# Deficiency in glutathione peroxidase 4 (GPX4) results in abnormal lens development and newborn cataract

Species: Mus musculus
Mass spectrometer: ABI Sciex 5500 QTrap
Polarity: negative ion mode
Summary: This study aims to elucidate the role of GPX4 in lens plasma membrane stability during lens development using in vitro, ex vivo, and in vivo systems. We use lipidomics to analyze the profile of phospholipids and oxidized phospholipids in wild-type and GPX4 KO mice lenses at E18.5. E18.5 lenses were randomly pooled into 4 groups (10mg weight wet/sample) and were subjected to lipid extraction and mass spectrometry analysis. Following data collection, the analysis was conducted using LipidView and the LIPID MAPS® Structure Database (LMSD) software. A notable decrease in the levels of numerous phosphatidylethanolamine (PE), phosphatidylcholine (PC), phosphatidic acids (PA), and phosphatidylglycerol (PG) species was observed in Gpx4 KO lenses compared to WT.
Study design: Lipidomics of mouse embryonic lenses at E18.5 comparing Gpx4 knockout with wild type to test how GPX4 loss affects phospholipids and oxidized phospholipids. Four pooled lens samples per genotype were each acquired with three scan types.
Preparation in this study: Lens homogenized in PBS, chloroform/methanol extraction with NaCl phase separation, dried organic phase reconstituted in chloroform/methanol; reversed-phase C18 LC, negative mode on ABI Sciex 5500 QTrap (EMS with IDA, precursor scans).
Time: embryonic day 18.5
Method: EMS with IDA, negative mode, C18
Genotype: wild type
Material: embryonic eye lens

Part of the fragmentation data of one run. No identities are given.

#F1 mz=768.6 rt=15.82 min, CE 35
254.8 : 63
298.1 : 66
304.4 : 51
306.5 : 86
330.4 : 40
350.4 : 40
354.5 : 40
380.3 : 46
382.4 : 43
420.3 : 46
422.4 : 51
427.2 : 60
435.4 : 49
446.6 : 40
496.4 : 69
502.6 : 57
516.4 : 51
528.5 : 69
544.5 : 89
548.6 : 51
562.6 : 77
564.6 : 100
565.2 : 69
580.5 : 43
604.5 : 49
608.5 : 57
718.1 : 37
768.7 : 71

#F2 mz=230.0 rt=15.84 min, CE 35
127.2 : 22
143.4 : 20
144.3 : 69
145.2 : 20
160.6 : 26
161.4 : 17
167.2 : 22
169.3 : 67
179.3 : 16
184.0 : 48
185.2 : 42
186.4 : 16
187.5 : 13
189.3 : 100
189.9 : 14
197.5 : 13
201.5 : 29
209.5 : 86

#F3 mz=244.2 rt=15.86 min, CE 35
100.1 : 11
110.5 : 7
135.1 : 9
137.1 : 49
141.3 : 6
155.3 : 58
157.4 : 9
158.1 : 9
175.3 : 24
179.6 : 6
181.5 : 16
182.5 : 49
183.3 : 36
197.5 : 100
198.2 : 4
203.3 : 27
203.9 : 18
223.4 : 72
224.4 : 17
225.3 : 7
225.9 : 6

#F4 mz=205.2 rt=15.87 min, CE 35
116.4 : 62
120.4 : 100
140.3 : 38
144.4 : 56
148.2 : 5
154.4 : 28
156.9 : 7
160.5 : 36
161.3 : 17
163.0 : 26
164.3 : 94
176.6 : 34
184.3 : 28
184.7 : 45

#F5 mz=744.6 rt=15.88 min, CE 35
254.6 : 53
255.6 : 14
280.6 : 100
281.3 : 20
282.5 : 9
327.4 : 10
352.4 : 11
358.4 : 24
420.4 : 9
445.6 : 9
448.5 : 18
454.4 : 12
460.7 : 11
461.9 : 15
472.4 : 12
478.5 : 10
479.7 : 23
487.5 : 16
500.5 : 12
506.2 : 14
560.6 : 11
580.7 : 14
600.5 : 10
624.6 : 14
638.5 : 13
664.6 : 13
704.7 : 14
744.5 : 57

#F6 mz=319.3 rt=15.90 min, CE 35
147.0 : 9
154.3 : 9
155.2 : 8
156.4 : 9
162.2 : 5
168.4 : 14
170.2 : 11
180.3 : 12
182.9 : 5
194.5 : 36
202.2 : 6
210.1 : 22
212.5 : 10
214.4 : 40
230.3 : 22
232.3 : 25
236.9 : 5
238.3 : 19
250.6 : 8
254.5 : 10
256.4 : 6
258.4 : 35
270.4 : 6
276.2 : 8
278.3 : 41
298.4 : 100
299.4 : 13
319.3 : 49

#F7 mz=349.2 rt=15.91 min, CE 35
122.4 : 7
168.6 : 14
174.4 : 8
197.2 : 7
200.4 : 6
202.3 : 9
204.0 : 6
216.5 : 10
217.0 : 7
222.8 : 12
224.4 : 20
234.2 : 5
236.3 : 14
241.2 : 5
244.4 : 10
248.6 : 15
260.3 : 33
264.5 : 23
268.2 : 14
288.4 : 26
302.5 : 14
304.6 : 6
308.5 : 56
310.3 : 6
320.5 : 8
328.5 : 100
330.0 : 18
330.5 : 12

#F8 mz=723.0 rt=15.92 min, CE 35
302.6 : 44
338.6 : 26
386.4 : 27
392.6 : 40
394.3 : 24
426.4 : 34
438.5 : 51
454.4 : 42
474.4 : 28
496.5 : 31
498.4 : 28
518.6 : 57
526.4 : 28
528.9 : 34
536.4 : 42
538.5 : 28
554.7 : 24
562.6 : 33
574.7 : 35
578.5 : 33
598.5 : 26
618.6 : 27
622.5 : 51
634.6 : 34
642.7 : 67
662.7 : 29
702.7 : 80
722.7 : 100

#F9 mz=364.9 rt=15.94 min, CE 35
181.0 : 10
190.2 : 5
192.3 : 8
200.5 : 10
204.3 : 8
216.6 : 10
220.3 : 11
226.6 : 7
232.4 : 14
236.2 : 8
238.3 : 7
240.4 : 24
256.4 : 24
260.3 : 13
264.3 : 6
276.4 : 11
278.4 : 7
280.4 : 11
284.3 : 26
298.2 : 6
300.1 : 6
300.6 : 6
304.4 : 67
316.5 : 16
318.7 : 11
324.5 : 68
344.4 : 100
346.0 : 8

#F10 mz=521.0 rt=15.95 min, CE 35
250.0 : 19
306.3 : 15
308.5 : 21
310.2 : 34
316.5 : 21
326.4 : 15
332.5 : 15
336.5 : 38
344.4 : 15
354.4 : 26
356.5 : 31
367.9 : 18
369.3 : 13
370.4 : 15
372.5 : 31
374.4 : 15
376.3 : 29
380.5 : 33
392.4 : 24
394.4 : 15
400.3 : 31
412.3 : 19
418.3 : 22
420.3 : 28
440.4 : 43
460.5 : 100
480.5 : 41
500.5 : 45

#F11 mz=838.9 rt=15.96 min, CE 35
302.6 : 46
318.5 : 44
328.5 : 32
330.5 : 42
358.3 : 29
360.2 : 42
416.2 : 32
420.6 : 29
428.6 : 31
442.7 : 29
464.8 : 50
474.4 : 31
482.4 : 33
486.6 : 36
512.4 : 32
548.5 : 32
554.5 : 35
574.6 : 46
588.9 : 64
592.8 : 35
594.5 : 40
634.6 : 47
654.6 : 40
658.5 : 31
678.7 : 38
718.6 : 43
778.8 : 32
838.8 : 100

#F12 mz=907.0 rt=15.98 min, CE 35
298.2 : 81
306.6 : 52
320.6 : 67
338.7 : 70
402.2 : 78
416.4 : 44
430.5 : 59
464.3 : 63
468.7 : 44
609.6 : 48
620.4 : 89
638.7 : 56
640.6 : 59
642.8 : 44
646.6 : 78
660.6 : 78
664.5 : 52
680.8 : 56
682.7 : 85
702.6 : 44
722.9 : 100
762.8 : 59
800.4 : 74
807.0 : 56
846.8 : 48
866.9 : 67
886.8 : 48
906.9 : 81

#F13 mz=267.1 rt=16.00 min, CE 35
112.0 : 6
136.1 : 4
154.2 : 14
160.4 : 20
162.3 : 51
168.2 : 11
178.3 : 58
182.5 : 30
184.4 : 38
185.8 : 8
195.3 : 24
198.4 : 28
202.4 : 26
202.9 : 10
206.4 : 64
208.9 : 8
218.3 : 24
219.2 : 5
222.4 : 47
224.6 : 45
226.4 : 96
227.1 : 11
238.5 : 21
246.4 : 100
248.2 : 12
248.7 : 6

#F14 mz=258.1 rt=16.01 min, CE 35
137.3 : 16
153.6 : 21
154.3 : 39
155.3 : 95
170.2 : 13
173.4 : 4
189.4 : 4
193.4 : 5
196.2 : 11
197.3 : 100
198.6 : 4
212.5 : 2
215.3 : 8
217.6 : 3
237.5 : 5
239.4 : 14
242.3 : 4
258.1 : 9

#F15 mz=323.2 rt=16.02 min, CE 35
148.2 : 3
154.0 : 3
154.6 : 7
178.4 : 11
192.3 : 25
192.9 : 5
194.3 : 11
198.3 : 29
203.9 : 6
214.4 : 17
216.2 : 12
217.2 : 5
218.4 : 31
222.1 : 7
234.4 : 20
236.3 : 11
238.6 : 17
242.5 : 14
254.4 : 22
262.4 : 27
276.8 : 4
282.4 : 83
302.4 : 100
304.2 : 6
323.3 : 12

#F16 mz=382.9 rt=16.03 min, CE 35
170.3 : 11
182.6 : 14
214.5 : 13
218.3 : 19
230.3 : 13
232.4 : 8
238.2 : 40
258.2 : 10
260.5 : 14
278.4 : 39
282.3 : 34
294.2 : 20
298.2 : 26
301.7 : 8
302.6 : 69
314.5 : 21
315.3 : 17
316.4 : 7
318.3 : 9
320.6 : 11
322.4 : 90
324.4 : 7
334.4 : 31
336.7 : 24
337.8 : 45
342.4 : 82
354.5 : 10
362.4 : 100

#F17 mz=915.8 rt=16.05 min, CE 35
322.3 : 32
331.3 : 12
337.1 : 29
343.1 : 15
364.7 : 44
365.7 : 92
390.8 : 21
391.6 : 67
395.2 : 19
420.3 : 19
450.7 : 13
477.0 : 100
494.5 : 20
501.5 : 13
537.5 : 16
571.8 : 16
573.7 : 28
575.7 : 37
590.9 : 16
598.7 : 36
611.3 : 16
612.8 : 52
625.6 : 24
627.7 : 15
691.7 : 48
731.8 : 48
855.8 : 36
915.6 : 17

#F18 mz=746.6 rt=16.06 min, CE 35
254.7 : 73
306.3 : 28
314.5 : 12
344.4 : 23
356.4 : 16
362.4 : 16
390.4 : 35
420.6 : 22
426.4 : 15
434.7 : 34
438.4 : 13
452.2 : 15
456.3 : 13
474.4 : 19
480.4 : 19
502.5 : 16
507.7 : 13
542.5 : 35
582.6 : 23
590.4 : 19
602.5 : 34
606.4 : 19
626.5 : 20
666.8 : 15
686.7 : 37
688.2 : 13
726.8 : 14
746.5 : 100

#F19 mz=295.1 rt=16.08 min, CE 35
112.1 : 8
136.1 : 6
158.3 : 6
162.0 : 3
164.3 : 7
166.3 : 17
170.3 : 9
178.1 : 2
182.5 : 7
183.0 : 9
186.3 : 17
190.4 : 29
193.0 : 2
194.4 : 10
206.8 : 9
208.4 : 15
210.4 : 9
212.6 : 6
214.5 : 15
222.2 : 5
230.4 : 56
234.4 : 67
246.3 : 7
250.1 : 6
254.3 : 100
266.3 : 34
266.8 : 3
274.5 : 76

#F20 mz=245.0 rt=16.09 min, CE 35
108.4 : 9
120.2 : 3
132.2 : 5
140.1 : 11
144.3 : 6
154.6 : 7
160.3 : 21
168.7 : 3
174.1 : 8
176.3 : 45
180.4 : 71
184.3 : 16
196.5 : 17
198.3 : 21
204.4 : 100
216.4 : 23
217.1 : 5
224.3 : 85
224.9 : 5
226.6 : 7

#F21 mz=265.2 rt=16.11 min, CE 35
109.1 : 6
110.4 : 6
120.3 : 20
128.6 : 16
134.3 : 6
140.3 : 15
149.5 : 8
155.2 : 3
156.5 : 5
160.2 : 15
160.9 : 5
176.4 : 13
178.0 : 2
178.5 : 11
180.8 : 5
184.2 : 15
196.4 : 8
204.3 : 24
204.8 : 6
216.4 : 36
220.1 : 15
224.5 : 47
236.4 : 8
244.3 : 100

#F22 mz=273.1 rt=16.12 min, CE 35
142.1 : 32
154.3 : 15
166.1 : 4
168.4 : 42
180.4 : 16
182.5 : 13
184.5 : 28
188.4 : 29
189.1 : 4
192.2 : 13
204.3 : 36
208.4 : 25
212.4 : 31
212.8 : 4
214.4 : 20
223.9 : 2
226.3 : 13
226.8 : 4
228.5 : 25
232.3 : 69
244.3 : 13
252.5 : 100
254.0 : 3

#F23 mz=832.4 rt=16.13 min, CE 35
254.3 : 2
280.7 : 33
282.6 : 10
308.7 : 73
489.9 : 7
507.9 : 22
520.4 : 2
533.9 : 5
628.9 : 3
772.3 : 100

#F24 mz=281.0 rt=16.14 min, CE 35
130.3 : 4
144.3 : 7
148.4 : 2
156.6 : 7
169.9 : 3
176.3 : 7
176.9 : 3
192.2 : 7
192.5 : 11
194.6 : 7
196.2 : 18
200.3 : 6
212.2 : 16
220.4 : 86
221.1 : 12
232.3 : 42
236.4 : 7
237.7 : 3
240.3 : 57
243.0 : 2
260.4 : 100
281.2 : 6

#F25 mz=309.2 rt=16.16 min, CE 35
138.2 : 3
151.3 : 24
176.2 : 8
180.4 : 9
194.2 : 13
200.9 : 3
202.4 : 6
204.4 : 100
208.4 : 19
218.7 : 13
220.5 : 6
224.4 : 35
228.7 : 12
237.0 : 5
240.3 : 12
242.5 : 6
246.3 : 15
248.2 : 10
248.5 : 8
268.5 : 24
288.3 : 22
309.6 : 21

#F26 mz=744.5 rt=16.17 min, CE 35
254.5 : 33
280.6 : 80
282.5 : 42
300.2 : 8
309.0 : 11
322.3 : 7
324.3 : 10
380.5 : 7
397.1 : 40
410.9 : 19
433.7 : 11
460.4 : 12
479.3 : 21
479.8 : 54
487.6 : 15
489.4 : 10
494.4 : 17
506.4 : 7
514.4 : 20
532.2 : 11
536.7 : 17
540.5 : 14
544.8 : 8
564.6 : 10
638.6 : 10
683.5 : 8
704.9 : 18
744.4 : 100

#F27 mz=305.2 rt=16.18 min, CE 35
112.1 : 3
146.1 : 4
154.3 : 32
156.3 : 36
157.1 : 23
174.1 : 11
176.2 : 5
178.4 : 24
180.3 : 15
184.3 : 10
191.9 : 6
198.5 : 100
207.1 : 8
214.2 : 14
215.1 : 3
216.3 : 43
220.4 : 73
221.0 : 6
224.5 : 36
238.5 : 18
240.5 : 54
244.5 : 89
256.3 : 18
258.4 : 23
264.3 : 70
284.4 : 53
305.5 : 17

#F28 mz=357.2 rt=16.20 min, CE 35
116.0 : 3
120.3 : 11
160.3 : 4
166.3 : 6
204.1 : 3
210.3 : 12
230.3 : 6
232.4 : 20
250.5 : 8
252.4 : 13
254.3 : 4
268.4 : 4
272.4 : 6
276.4 : 7
288.5 : 5
290.2 : 4
292.3 : 4
296.3 : 17
298.2 : 11
300.3 : 4
308.5 : 7
310.6 : 10
312.7 : 6
313.9 : 3
316.4 : 100
328.4 : 13
336.4 : 45
338.5 : 7

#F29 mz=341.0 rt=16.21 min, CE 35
154.3 : 10
196.5 : 33
208.4 : 4
216.5 : 5
236.3 : 13
238.4 : 100
240.3 : 3
256.2 : 4
257.5 : 2
280.6 : 46
294.4 : 3
300.3 : 14
320.4 : 19

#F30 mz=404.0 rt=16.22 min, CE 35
142.5 : 22
219.3 : 9
239.2 : 13
256.1 : 9
300.2 : 9
303.4 : 71
305.3 : 9
315.5 : 24
323.5 : 64
324.1 : 13
335.1 : 7
335.7 : 31
343.4 : 100
345.4 : 11
355.5 : 20
363.3 : 73
383.4 : 27

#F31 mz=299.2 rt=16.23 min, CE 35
154.3 : 48
194.6 : 2
196.4 : 100
197.4 : 7
208.7 : 4
214.3 : 2
238.4 : 96
239.3 : 6
278.2 : 3

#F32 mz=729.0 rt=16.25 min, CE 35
322.6 : 58
346.3 : 32
368.3 : 21
384.3 : 45
392.3 : 47
394.4 : 63
420.3 : 68
440.4 : 21
448.4 : 42
449.4 : 24
454.4 : 37
455.3 : 32
464.6 : 24
476.6 : 21
478.3 : 100
482.4 : 24
496.5 : 21
504.3 : 26
514.5 : 87
524.5 : 68
537.8 : 26
548.5 : 21
564.7 : 26
584.6 : 76
648.6 : 26
668.8 : 24
708.7 : 42
728.8 : 55

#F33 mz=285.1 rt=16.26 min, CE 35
129.2 : 3
148.0 : 9
154.4 : 17
155.0 : 6
159.9 : 13
164.1 : 5
172.6 : 15
180.4 : 32
182.4 : 13
186.2 : 9
194.6 : 27
196.3 : 33
202.4 : 15
204.2 : 11
210.5 : 97
216.4 : 72
220.5 : 29
222.5 : 23
224.3 : 31
236.2 : 5
238.5 : 17
242.3 : 19
244.4 : 79
264.4 : 100

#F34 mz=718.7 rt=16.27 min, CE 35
254.6 : 100
300.4 : 13
310.2 : 11
360.7 : 13
362.6 : 11
376.4 : 11
378.8 : 11
406.5 : 13
410.2 : 11
446.4 : 14
454.5 : 11
470.4 : 22
476.5 : 14
490.4 : 14
503.4 : 17
512.5 : 13
552.6 : 18
554.5 : 20
578.7 : 12
598.9 : 17
614.8 : 23
618.7 : 14
632.6 : 11
638.5 : 12
658.6 : 13
678.6 : 29
698.6 : 21
718.6 : 92

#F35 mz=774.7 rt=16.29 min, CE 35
304.2 : 67
344.5 : 22
348.3 : 18
358.4 : 45
376.5 : 25
384.3 : 18
398.1 : 20
414.3 : 20
416.4 : 58
436.6 : 45
444.4 : 25
448.4 : 20
452.7 : 35
460.3 : 83
466.2 : 20
478.5 : 22
510.5 : 35
530.5 : 40
582.6 : 38
614.7 : 85
635.0 : 25
666.6 : 30
674.7 : 55
686.6 : 30
694.8 : 30
714.5 : 45
734.7 : 43
774.6 : 100

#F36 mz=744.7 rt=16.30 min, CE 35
254.5 : 25
280.6 : 52
282.6 : 16
390.3 : 13
400.5 : 11
406.5 : 15
418.6 : 10
428.3 : 14
436.3 : 16
444.6 : 13
449.5 : 15
451.5 : 14
479.8 : 16
480.4 : 16
498.7 : 10
500.4 : 15
520.5 : 12
540.3 : 20
560.7 : 35
578.5 : 14
598.5 : 30
604.5 : 13
624.6 : 20
644.7 : 46
664.6 : 35
704.6 : 41
724.7 : 23
744.6 : 100

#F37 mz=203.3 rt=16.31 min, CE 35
112.2 : 4
116.3 : 12
118.0 : 3
126.2 : 5
138.3 : 4
140.4 : 4
142.3 : 19
154.4 : 41
155.3 : 13
156.2 : 27
158.6 : 24
162.5 : 9
163.1 : 4
182.3 : 100
184.3 : 41
184.8 : 4

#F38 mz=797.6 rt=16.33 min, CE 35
356.5 : 2
364.6 : 2
369.8 : 3
371.6 : 2
375.2 : 5
389.6 : 2
412.4 : 1
433.7 : 9
447.6 : 2
449.4 : 1
482.4 : 4
484.5 : 3
493.6 : 16
499.6 : 2
521.8 : 3
524.7 : 4
531.4 : 4
533.6 : 3
551.5 : 2
553.5 : 2
597.6 : 2
633.4 : 6
637.8 : 2
657.8 : 2
687.7 : 2
753.7 : 2
777.6 : 2
797.4 : 100

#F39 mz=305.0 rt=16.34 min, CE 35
154.3 : 57
156.4 : 22
174.3 : 29
178.4 : 15
180.4 : 100
192.4 : 89
198.5 : 73
204.4 : 28
216.3 : 17
219.7 : 15
220.5 : 27
224.5 : 22
238.2 : 22
240.6 : 39
244.3 : 49
258.6 : 26
264.5 : 68
284.4 : 97

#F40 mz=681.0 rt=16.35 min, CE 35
342.5 : 15
350.2 : 21
372.4 : 15
410.5 : 14
412.5 : 20
419.6 : 39
426.4 : 16
434.5 : 41
446.3 : 34
450.4 : 29
474.5 : 24
476.5 : 38
486.4 : 22
496.4 : 21
508.8 : 17
516.4 : 37
520.6 : 14
536.5 : 18
550.9 : 15
552.6 : 18
554.5 : 23
560.5 : 32
580.7 : 51
600.6 : 58
620.5 : 37
640.6 : 34
660.6 : 53
680.7 : 100

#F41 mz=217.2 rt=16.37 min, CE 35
110.2 : 11
124.3 : 20
132.3 : 10
148.3 : 13
152.4 : 14
154.0 : 3
156.2 : 100
156.7 : 7
158.5 : 4
171.5 : 10
172.8 : 9
176.5 : 28
196.3 : 35
198.5 : 14

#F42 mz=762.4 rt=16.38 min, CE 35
254.4 : 7
316.6 : 4
338.4 : 5
354.5 : 5
370.4 : 5
386.7 : 9
402.6 : 5
404.7 : 33
405.7 : 33
409.8 : 5
417.6 : 5
437.4 : 5
446.3 : 5
451.4 : 5
463.7 : 12
465.4 : 11
487.6 : 5
488.5 : 5
491.6 : 4
493.4 : 5
561.3 : 14
563.2 : 14
577.6 : 5
661.8 : 6
681.7 : 5
682.6 : 4
716.2 : 100
741.9 : 7

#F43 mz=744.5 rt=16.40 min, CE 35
254.6 : 56
280.5 : 100
281.6 : 12
282.3 : 40
310.4 : 9
314.6 : 15
320.3 : 12
354.3 : 9
358.5 : 18
369.5 : 35
462.1 : 19
474.5 : 12
479.8 : 28
488.4 : 10
500.6 : 37
505.8 : 24
520.7 : 25
527.6 : 13
538.6 : 29
540.5 : 28
560.5 : 16
584.7 : 24
604.4 : 16
664.5 : 40
676.9 : 32
724.6 : 22
744.2 : 50
744.7 : 100

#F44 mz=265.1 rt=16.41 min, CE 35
108.4 : 11
120.3 : 12
130.4 : 8
132.4 : 16
140.1 : 10
160.2 : 12
166.1 : 3
170.3 : 19
178.2 : 23
180.4 : 26
184.0 : 8
196.4 : 16
198.6 : 12
202.2 : 30
204.2 : 55
206.4 : 16
216.2 : 100
218.1 : 19
224.4 : 56
225.1 : 33
236.2 : 25
244.5 : 88

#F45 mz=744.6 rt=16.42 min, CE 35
254.5 : 100
254.9 : 17
280.7 : 66
282.5 : 17
304.0 : 27
306.4 : 17
308.5 : 25
314.4 : 39
316.8 : 20
359.9 : 20
368.4 : 19
386.5 : 22
403.3 : 30
420.4 : 17
460.5 : 30
479.8 : 71
480.5 : 27
490.4 : 19
492.5 : 24
518.7 : 25
520.6 : 41
580.6 : 30
584.4 : 24
664.7 : 19
704.6 : 30
724.6 : 39
744.2 : 41
744.8 : 81

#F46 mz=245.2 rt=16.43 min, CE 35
112.1 : 7
128.4 : 19
136.1 : 13
138.2 : 7
164.3 : 8
176.2 : 37
178.3 : 30
180.5 : 72
184.0 : 13
201.3 : 5
204.0 : 2
204.4 : 100
205.3 : 4
216.6 : 16
224.3 : 68

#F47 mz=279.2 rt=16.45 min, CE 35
116.2 : 12
144.4 : 11
150.4 : 15
169.8 : 17
174.2 : 8
174.8 : 10
178.2 : 34
186.3 : 14
186.8 : 5
190.6 : 26
192.5 : 14
194.2 : 17
198.2 : 41
210.5 : 42
214.8 : 24
218.2 : 43
219.0 : 15
230.4 : 55
232.4 : 31
234.2 : 37
238.3 : 76
258.3 : 100
279.4 : 14

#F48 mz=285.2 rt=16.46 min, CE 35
148.9 : 19
152.1 : 23
154.4 : 22
158.3 : 18
171.0 : 4
172.4 : 9
178.7 : 43
180.4 : 12
194.3 : 37
196.2 : 25
198.2 : 4
200.4 : 21
204.5 : 19
210.8 : 44
216.4 : 52
217.8 : 4
220.4 : 8
221.0 : 5
222.1 : 11
224.3 : 16
225.0 : 5
226.3 : 15
238.4 : 23
240.4 : 18
244.4 : 100
256.2 : 8
264.3 : 96
266.6 : 11

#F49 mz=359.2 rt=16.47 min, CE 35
166.9 : 5
182.2 : 3
186.4 : 8
206.5 : 5
210.8 : 13
214.3 : 6
226.2 : 4
226.7 : 11
232.3 : 30
242.5 : 5
244.2 : 8
251.3 : 7
254.4 : 34
258.1 : 11
272.6 : 7
274.4 : 28
290.5 : 6
298.2 : 77
310.3 : 12
312.8 : 6
314.2 : 4
315.4 : 28
316.4 : 55
318.5 : 66
319.2 : 4
330.7 : 4
338.5 : 100
339.9 : 9

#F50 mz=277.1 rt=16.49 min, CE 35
124.6 : 3
128.1 : 6
132.3 : 4
133.1 : 9
144.2 : 3
152.2 : 7
164.4 : 17
178.5 : 3
188.2 : 12
190.3 : 3
192.3 : 100
193.0 : 25
195.7 : 9
208.5 : 5
210.0 : 5
212.3 : 15
216.6 : 21
228.3 : 5
232.7 : 6
233.0 : 5
236.4 : 18
256.3 : 41
257.0 : 17

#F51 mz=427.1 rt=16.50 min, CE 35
194.5 : 16
220.2 : 9
254.5 : 18
260.3 : 11
262.5 : 10
282.4 : 12
285.2 : 7
298.3 : 12
300.4 : 20
302.5 : 34
304.4 : 25
306.5 : 26
318.4 : 43
320.6 : 18
322.4 : 51
326.3 : 35
338.3 : 13
340.4 : 20
342.4 : 22
346.5 : 46
360.4 : 7
362.5 : 12
366.5 : 75
378.5 : 12
382.6 : 18
386.4 : 68
406.4 : 100
408.5 : 7
